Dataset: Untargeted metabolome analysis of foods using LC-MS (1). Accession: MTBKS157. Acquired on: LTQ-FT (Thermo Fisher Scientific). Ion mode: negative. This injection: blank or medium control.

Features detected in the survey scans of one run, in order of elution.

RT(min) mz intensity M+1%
88.98 534.128 5.4e2 -
89.03 620.181 1.2e3 34
89.03 424.935 1.2e3 -
89.03 517.596 6.3e2 -
89.03 876.386 6.2e2 -
89.03 957.132 6.0e2 -
89.03 790.454 5.6e2 -
89.03 449.944 5.5e2 -
89.03 451.073 5.4e2 -
89.08 1348.939 8.7e2 -
89.13 789.139 1.6e3 -
89.13 552.402 1.4e3 -
89.13 394.578 1.2e3 -
89.13 920.659 9.1e2 -
89.13 424.922 5.9e2 -
89.13 253.254 5.4e2 -
89.19 552.392 5.4e2 -
89.24 552.409 1.3e3 -
89.24 1380.964 1.2e3 -
89.24 358.250 8.8e2 -
89.24 502.189 8.0e2 -
89.24 1104.783 7.9e2 -
89.29 394.587 1.0e3 -
89.29 408.269 7.8e2 -
89.34 424.936 1.1e3 -
89.34 394.583 9.8e2 -
89.34 360.266 5.1e2 -
89.40 424.928 1.3e3 -
89.40 394.575 1.2e3 -
89.40 460.336 9.2e2 -
89.40 502.184 8.2e2 -
89.40 368.270 5.6e2 -
89.40 1110.171 5.2e2 -
89.45 1380.991 1.2e3 -
89.45 368.278 5.8e2 -
89.51 453.271 1.8e3 -
89.51 358.250 6.8e2 -
89.56 375.257 9.4e2 -
89.56 315.254 8.9e2 -
89.61 309.207 5.2e2 -
89.67 341.215 6.3e2 -
89.72 690.523 1.8e3 -
89.72 613.800 1.8e3 -
89.72 408.268 1.1e3 24
89.78 552.420 1.2e3 -
89.78 460.351 7.9e2 -
89.78 502.201 6.9e2 -
89.83 314.242 8.1e2 -
89.94 689.503 6.0e2 -
90.00 394.594 6.3e2 -
90.00 703.482 5.7e2 -
90.00 460.359 5.2e2 -
90.06 690.533 1.5e3 -
90.06 613.810 1.4e3 -
90.06 789.177 1.1e3 -
90.06 552.431 7.8e2 -
90.06 424.951 7.7e2 -
90.06 399.236 5.7e2 -
90.06 707.514 5.4e2 -
90.11 394.601 1.0e3 -
90.17 297.244 1.9e3 -
90.17 690.545 1.8e3 -
90.17 613.820 1.8e3 -
90.17 789.191 1.4e3 -
90.17 552.439 1.2e3 -
90.17 460.366 7.8e2 -
90.17 920.719 7.2e2 -
90.17 502.218 6.4e2 -
90.22 1348.939 7.9e2 -
90.28 239.202 7.8e2 -
90.33 341.252 1.1e3 -
90.33 424.934 7.1e2 -
90.33 341.270 7.0e2 -
90.39 613.774 9.4e2 -
90.39 690.493 8.8e2 -
90.39 285.029 7.4e2 -
90.45 789.152 1.2e3 -
90.45 1380.986 9.0e2 -
90.51 690.509 1.4e3 -
90.56 408.269 1.0e3 -
90.62 211.207 6.4e2 -
90.62 596.335 5.8e2 -
90.68 347.244 1.2e3 -
90.68 394.590 8.8e2 -
90.68 1104.824 6.6e2 -
90.68 502.209 6.5e2 -
90.73 789.187 1.2e3 -
90.73 394.599 8.3e2 -
90.73 360.266 7.9e2 -
90.73 1104.848 7.1e2 -
90.79 613.815 1.6e3 -
90.79 552.436 1.0e3 -
90.79 613.833 7.8e2 -
90.79 241.181 7.0e2 -
90.79 690.562 6.1e2 -
90.85 690.540 1.8e3 -
90.85 197.191 7.4e2 -
90.90 255.197 1.6e3 -
90.90 424.952 9.5e2 -
90.90 357.210 6.2e2 -
